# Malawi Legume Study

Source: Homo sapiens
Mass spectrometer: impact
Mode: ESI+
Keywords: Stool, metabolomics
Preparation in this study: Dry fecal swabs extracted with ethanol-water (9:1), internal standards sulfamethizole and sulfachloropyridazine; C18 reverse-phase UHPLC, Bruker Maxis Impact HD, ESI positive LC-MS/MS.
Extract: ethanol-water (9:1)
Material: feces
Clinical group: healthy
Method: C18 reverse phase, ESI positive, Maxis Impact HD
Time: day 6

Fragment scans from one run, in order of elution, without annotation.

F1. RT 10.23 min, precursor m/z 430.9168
mass_to_charge = 90.9776; rel_int = 34 / mass_to_charge = 123.0868; rel_int = 6 / mass_to_charge = 139.0769; rel_int = 4 / mass_to_charge = 144.0021; rel_int = 4 / mass_to_charge = 150.0998; rel_int = 4 / mass_to_charge = 158.9622; rel_int = 24 / mass_to_charge = 182.1273; rel_int = 4 / mass_to_charge = 209.0832; rel_int = 6 / mass_to_charge = 222.9639; rel_int = 4 / mass_to_charge = 226.9512; rel_int = 100 / mass_to_charge = 229.9836; rel_int = 5 / mass_to_charge = 310.0281; rel_int = 5 / mass_to_charge = 311.2878; rel_int = 4 / mass_to_charge = 362.9271; rel_int = 5 / mass_to_charge = 365.1321; rel_int = 13 / mass_to_charge = 371.0996; rel_int = 4 / mass_to_charge = 384.9507; rel_int = 4 / mass_to_charge = 427.3008; rel_int = 6 / mass_to_charge = 428.3033; rel_int = 19 / mass_to_charge = 429.2777; rel_int = 48 / mass_to_charge = 429.3192; rel_int = 21

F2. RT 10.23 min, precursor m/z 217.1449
mass_to_charge = 80.0041; rel_int = 9 / mass_to_charge = 80.9461; rel_int = 43 / mass_to_charge = 81.9129; rel_int = 12 / mass_to_charge = 82.9463; rel_int = 17 / mass_to_charge = 87.9806; rel_int = 11 / mass_to_charge = 90.9773; rel_int = 100 / mass_to_charge = 105.0043; rel_int = 10 / mass_to_charge = 110.0700; rel_int = 14 / mass_to_charge = 136.0866; rel_int = 19 / mass_to_charge = 160.0856; rel_int = 14 / mass_to_charge = 177.0992; rel_int = 11 / mass_to_charge = 189.1158; rel_int = 12 / mass_to_charge = 199.0996; rel_int = 12 / mass_to_charge = 204.8889; rel_int = 17 / mass_to_charge = 217.1431; rel_int = 38

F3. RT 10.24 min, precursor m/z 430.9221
mass_to_charge = 90.9759; rel_int = 35 / mass_to_charge = 120.9747; rel_int = 5 / mass_to_charge = 158.9664; rel_int = 14 / mass_to_charge = 168.0188; rel_int = 4 / mass_to_charge = 203.0588; rel_int = 7 / mass_to_charge = 216.9230; rel_int = 8 / mass_to_charge = 226.9132; rel_int = 5 / mass_to_charge = 226.9500; rel_int = 100 / mass_to_charge = 227.1235; rel_int = 5 / mass_to_charge = 233.0294; rel_int = 4 / mass_to_charge = 278.0360; rel_int = 5 / mass_to_charge = 283.2670; rel_int = 5 / mass_to_charge = 307.1519; rel_int = 5 / mass_to_charge = 349.2362; rel_int = 6 / mass_to_charge = 364.9789; rel_int = 5 / mass_to_charge = 365.1371; rel_int = 16 / mass_to_charge = 366.1515; rel_int = 5 / mass_to_charge = 412.2030; rel_int = 6 / mass_to_charge = 428.3057; rel_int = 15 / mass_to_charge = 428.3604; rel_int = 5 / mass_to_charge = 429.2767; rel_int = 28 / mass_to_charge = 429.3686; rel_int = 6

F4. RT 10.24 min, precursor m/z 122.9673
mass_to_charge = 82.0525; rel_int = 35 / mass_to_charge = 83.0605; rel_int = 100 / mass_to_charge = 95.0606; rel_int = 43 / mass_to_charge = 100.9479; rel_int = 30 / mass_to_charge = 107.0610; rel_int = 50 / mass_to_charge = 119.8741; rel_int = 63 / mass_to_charge = 122.9665; rel_int = 63

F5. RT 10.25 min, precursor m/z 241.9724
mass_to_charge = 87.9766; rel_int = 44 / mass_to_charge = 90.9763; rel_int = 65 / mass_to_charge = 104.0079; rel_int = 40 / mass_to_charge = 106.9475; rel_int = 27 / mass_to_charge = 107.9666; rel_int = 97 / mass_to_charge = 111.0637; rel_int = 27 / mass_to_charge = 144.0848; rel_int = 41 / mass_to_charge = 155.9633; rel_int = 37 / mass_to_charge = 159.0788; rel_int = 54 / mass_to_charge = 163.0825; rel_int = 44 / mass_to_charge = 173.9875; rel_int = 56 / mass_to_charge = 175.0059; rel_int = 70 / mass_to_charge = 181.1221; rel_int = 35 / mass_to_charge = 184.0845; rel_int = 32 / mass_to_charge = 184.9839; rel_int = 32 / mass_to_charge = 185.0776; rel_int = 37 / mass_to_charge = 189.1643; rel_int = 44 / mass_to_charge = 195.1306; rel_int = 60 / mass_to_charge = 195.9680; rel_int = 100 / mass_to_charge = 202.1112; rel_int = 40 / mass_to_charge = 213.9814; rel_int = 78 / mass_to_charge = 218.0184; rel_int = 35

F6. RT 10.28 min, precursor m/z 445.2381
mass_to_charge = 90.9752; rel_int = 4 / mass_to_charge = 91.0906; rel_int = 3 / mass_to_charge = 172.9803; rel_int = 3 / mass_to_charge = 177.0178; rel_int = 4 / mass_to_charge = 177.0373; rel_int = 3 / mass_to_charge = 183.0580; rel_int = 3 / mass_to_charge = 195.9672; rel_int = 3 / mass_to_charge = 228.9531; rel_int = 4 / mass_to_charge = 259.0344; rel_int = 7 / mass_to_charge = 263.9611; rel_int = 9 / mass_to_charge = 287.1009; rel_int = 6 / mass_to_charge = 297.9993; rel_int = 3 / mass_to_charge = 308.9845; rel_int = 4 / mass_to_charge = 315.0956; rel_int = 5 / mass_to_charge = 331.9422; rel_int = 6 / mass_to_charge = 376.9780; rel_int = 7 / mass_to_charge = 399.2302; rel_int = 8 / mass_to_charge = 399.9310; rel_int = 5 / mass_to_charge = 442.3082; rel_int = 5 / mass_to_charge = 443.2408; rel_int = 8 / mass_to_charge = 443.3367; rel_int = 37 / mass_to_charge = 445.2354; rel_int = 100

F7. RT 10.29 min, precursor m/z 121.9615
mass_to_charge = 82.0630; rel_int = 2 / mass_to_charge = 105.0720; rel_int = 2 / mass_to_charge = 107.0560; rel_int = 2 / mass_to_charge = 121.9654; rel_int = 100

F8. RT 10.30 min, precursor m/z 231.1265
mass_to_charge = 104.0126; rel_int = 31 / mass_to_charge = 107.0601; rel_int = 14 / mass_to_charge = 124.0869; rel_int = 10 / mass_to_charge = 132.0615; rel_int = 12 / mass_to_charge = 147.0105; rel_int = 13 / mass_to_charge = 148.0895; rel_int = 40 / mass_to_charge = 149.0766; rel_int = 35 / mass_to_charge = 149.9846; rel_int = 23 / mass_to_charge = 162.0757; rel_int = 10 / mass_to_charge = 165.0025; rel_int = 15 / mass_to_charge = 175.0117; rel_int = 11 / mass_to_charge = 175.1036; rel_int = 12 / mass_to_charge = 184.8858; rel_int = 12 / mass_to_charge = 188.0788; rel_int = 14 / mass_to_charge = 189.1142; rel_int = 52 / mass_to_charge = 190.1176; rel_int = 20 / mass_to_charge = 191.1214; rel_int = 17 / mass_to_charge = 199.0431; rel_int = 11 / mass_to_charge = 202.0913; rel_int = 16 / mass_to_charge = 208.9080; rel_int = 10 / mass_to_charge = 213.1070; rel_int = 11 / mass_to_charge = 231.1247; rel_int = 100

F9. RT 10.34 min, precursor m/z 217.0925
mass_to_charge = 80.9491; rel_int = 100 / mass_to_charge = 90.9760; rel_int = 22 / mass_to_charge = 107.9688; rel_int = 22 / mass_to_charge = 110.0723; rel_int = 17 / mass_to_charge = 146.0939; rel_int = 22 / mass_to_charge = 148.0030; rel_int = 31 / mass_to_charge = 148.0480; rel_int = 19 / mass_to_charge = 161.1082; rel_int = 26 / mass_to_charge = 166.9447; rel_int = 16 / mass_to_charge = 171.0115; rel_int = 23 / mass_to_charge = 176.1202; rel_int = 29

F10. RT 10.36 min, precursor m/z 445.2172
mass_to_charge = 123.0387; rel_int = 6 / mass_to_charge = 158.9542; rel_int = 7 / mass_to_charge = 192.1811; rel_int = 9 / mass_to_charge = 193.0914; rel_int = 9 / mass_to_charge = 211.0435; rel_int = 7 / mass_to_charge = 226.9535; rel_int = 7 / mass_to_charge = 237.1467; rel_int = 8 / mass_to_charge = 259.0373; rel_int = 7 / mass_to_charge = 263.9651; rel_int = 7 / mass_to_charge = 311.1439; rel_int = 7 / mass_to_charge = 312.1484; rel_int = 7 / mass_to_charge = 315.0971; rel_int = 8 / mass_to_charge = 315.1822; rel_int = 7 / mass_to_charge = 341.1954; rel_int = 10 / mass_to_charge = 342.2012; rel_int = 8 / mass_to_charge = 343.1559; rel_int = 8 / mass_to_charge = 389.1784; rel_int = 20 / mass_to_charge = 399.2305; rel_int = 15 / mass_to_charge = 442.4975; rel_int = 7 / mass_to_charge = 443.2278; rel_int = 13 / mass_to_charge = 443.2916; rel_int = 11 / mass_to_charge = 443.3372; rel_int = 100

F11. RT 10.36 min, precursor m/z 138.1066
mass_to_charge = 79.0153; rel_int = 3 / mass_to_charge = 96.0818; rel_int = 3 / mass_to_charge = 97.0771; rel_int = 5 / mass_to_charge = 121.0752; rel_int = 5 / mass_to_charge = 122.0753; rel_int = 7 / mass_to_charge = 123.0755; rel_int = 4 / mass_to_charge = 123.9651; rel_int = 3 / mass_to_charge = 138.1026; rel_int = 100

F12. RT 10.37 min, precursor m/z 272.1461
mass_to_charge = 124.0835; rel_int = 9 / mass_to_charge = 135.0031; rel_int = 21 / mass_to_charge = 149.0730; rel_int = 12 / mass_to_charge = 150.0979; rel_int = 8 / mass_to_charge = 172.0821; rel_int = 10 / mass_to_charge = 186.0983; rel_int = 8 / mass_to_charge = 190.0943; rel_int = 10 / mass_to_charge = 197.0750; rel_int = 10 / mass_to_charge = 203.0247; rel_int = 11 / mass_to_charge = 205.0401; rel_int = 12 / mass_to_charge = 225.1146; rel_int = 15 / mass_to_charge = 226.0483; rel_int = 10 / mass_to_charge = 227.1592; rel_int = 11 / mass_to_charge = 230.1402; rel_int = 100 / mass_to_charge = 231.1244; rel_int = 33 / mass_to_charge = 232.1166; rel_int = 7 / mass_to_charge = 270.1618; rel_int = 8 / mass_to_charge = 270.2798; rel_int = 33

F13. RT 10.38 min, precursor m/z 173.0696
mass_to_charge = 88.0753; rel_int = 15 / mass_to_charge = 104.0034; rel_int = 27 / mass_to_charge = 130.0599; rel_int = 100 / mass_to_charge = 131.0560; rel_int = 19 / mass_to_charge = 134.0771; rel_int = 15 / mass_to_charge = 142.0476; rel_int = 15 / mass_to_charge = 159.1038; rel_int = 18

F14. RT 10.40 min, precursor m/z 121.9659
mass_to_charge = 82.0550; rel_int = 1 / mass_to_charge = 95.0656; rel_int = 2 / mass_to_charge = 98.9501; rel_int = 2 / mass_to_charge = 103.9552; rel_int = 3 / mass_to_charge = 108.9483; rel_int = 1 / mass_to_charge = 121.9660; rel_int = 100

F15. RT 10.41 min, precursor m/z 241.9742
mass_to_charge = 90.9790; rel_int = 100 / mass_to_charge = 107.9628; rel_int = 23 / mass_to_charge = 110.1218; rel_int = 28 / mass_to_charge = 142.0583; rel_int = 32 / mass_to_charge = 152.9552; rel_int = 28 / mass_to_charge = 158.0952; rel_int = 45 / mass_to_charge = 158.1605; rel_int = 45 / mass_to_charge = 172.9962; rel_int = 28 / mass_to_charge = 173.9866; rel_int = 52 / mass_to_charge = 174.1030; rel_int = 38 / mass_to_charge = 195.9702; rel_int = 82 / mass_to_charge = 202.1328; rel_int = 41 / mass_to_charge = 213.9810; rel_int = 34 / mass_to_charge = 215.0306; rel_int = 38 / mass_to_charge = 215.0801; rel_int = 34 / mass_to_charge = 216.9365; rel_int = 34 / mass_to_charge = 221.0169; rel_int = 27

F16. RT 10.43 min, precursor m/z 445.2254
mass_to_charge = 87.9769; rel_int = 14 / mass_to_charge = 90.9771; rel_int = 24 / mass_to_charge = 149.1038; rel_int = 9 / mass_to_charge = 155.0827; rel_int = 11 / mass_to_charge = 166.0523; rel_int = 10 / mass_to_charge = 179.0668; rel_int = 24 / mass_to_charge = 195.9153; rel_int = 9 / mass_to_charge = 195.9698; rel_int = 15 / mass_to_charge = 212.9830; rel_int = 10 / mass_to_charge = 226.9527; rel_int = 11 / mass_to_charge = 238.9234; rel_int = 10 / mass_to_charge = 263.0074; rel_int = 9 / mass_to_charge = 263.9558; rel_int = 27 / mass_to_charge = 303.0836; rel_int = 10 / mass_to_charge = 315.1028; rel_int = 14 / mass_to_charge = 331.9356; rel_int = 10 / mass_to_charge = 345.1977; rel_int = 12 / mass_to_charge = 357.1526; rel_int = 9 / mass_to_charge = 389.1711; rel_int = 43 / mass_to_charge = 399.9291; rel_int = 21 / mass_to_charge = 443.2209; rel_int = 15 / mass_to_charge = 443.3327; rel_int = 100

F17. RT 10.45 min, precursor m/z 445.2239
mass_to_charge = 138.0593; rel_int = 10 / mass_to_charge = 172.9797; rel_int = 10 / mass_to_charge = 195.0142; rel_int = 9 / mass_to_charge = 195.0994; rel_int = 8 / mass_to_charge = 195.9392; rel_int = 8 / mass_to_charge = 195.9740; rel_int = 18 / mass_to_charge = 197.0732; rel_int = 13 / mass_to_charge = 205.0539; rel_int = 9 / mass_to_charge = 226.9519; rel_int = 21 / mass_to_charge = 229.2007; rel_int = 9 / mass_to_charge = 289.1201; rel_int = 8 / mass_to_charge = 315.0940; rel_int = 16 / mass_to_charge = 331.9410; rel_int = 17 / mass_to_charge = 345.1744; rel_int = 8 / mass_to_charge = 387.1987; rel_int = 8 / mass_to_charge = 389.1634; rel_int = 36 / mass_to_charge = 399.2432; rel_int = 11 / mass_to_charge = 442.3133; rel_int = 8 / mass_to_charge = 443.2161; rel_int = 11 / mass_to_charge = 443.2516; rel_int = 11 / mass_to_charge = 443.2874; rel_int = 17 / mass_to_charge = 443.3315; rel_int = 100

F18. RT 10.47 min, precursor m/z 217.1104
mass_to_charge = 80.9472; rel_int = 100 / mass_to_charge = 82.9419; rel_int = 15 / mass_to_charge = 90.9789; rel_int = 85 / mass_to_charge = 110.0694; rel_int = 23 / mass_to_charge = 118.0618; rel_int = 30 / mass_to_charge = 122.0758; rel_int = 28 / mass_to_charge = 132.0785; rel_int = 21 / mass_to_charge = 136.1014; rel_int = 21 / mass_to_charge = 148.0023; rel_int = 18 / mass_to_charge = 148.9783; rel_int = 20 / mass_to_charge = 164.0825; rel_int = 18 / mass_to_charge = 187.1122; rel_int = 16 / mass_to_charge = 199.1187; rel_int = 26 / mass_to_charge = 200.0878; rel_int = 19 / mass_to_charge = 200.1169; rel_int = 40 / mass_to_charge = 200.1461; rel_int = 17 / mass_to_charge = 201.1134; rel_int = 18

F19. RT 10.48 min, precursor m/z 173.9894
mass_to_charge = 87.0563; rel_int = 80 / mass_to_charge = 102.0674; rel_int = 85 / mass_to_charge = 107.9659; rel_int = 70 / mass_to_charge = 131.0651; rel_int = 52 / mass_to_charge = 144.0784; rel_int = 55 / mass_to_charge = 147.0714; rel_int = 67 / mass_to_charge = 156.1754; rel_int = 55 / mass_to_charge = 158.0777; rel_int = 100 / mass_to_charge = 161.0957; rel_int = 57

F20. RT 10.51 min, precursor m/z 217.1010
mass_to_charge = 80.9481; rel_int = 12 / mass_to_charge = 82.9448; rel_int = 5 / mass_to_charge = 90.9771; rel_int = 3 / mass_to_charge = 125.1100; rel_int = 3 / mass_to_charge = 148.9334; rel_int = 3 / mass_to_charge = 174.1023; rel_int = 4 / mass_to_charge = 188.1225; rel_int = 2 / mass_to_charge = 199.1026; rel_int = 2 / mass_to_charge = 199.1244; rel_int = 4 / mass_to_charge = 200.1116; rel_int = 3 / mass_to_charge = 201.0743; rel_int = 3 / mass_to_charge = 217.1038; rel_int = 100
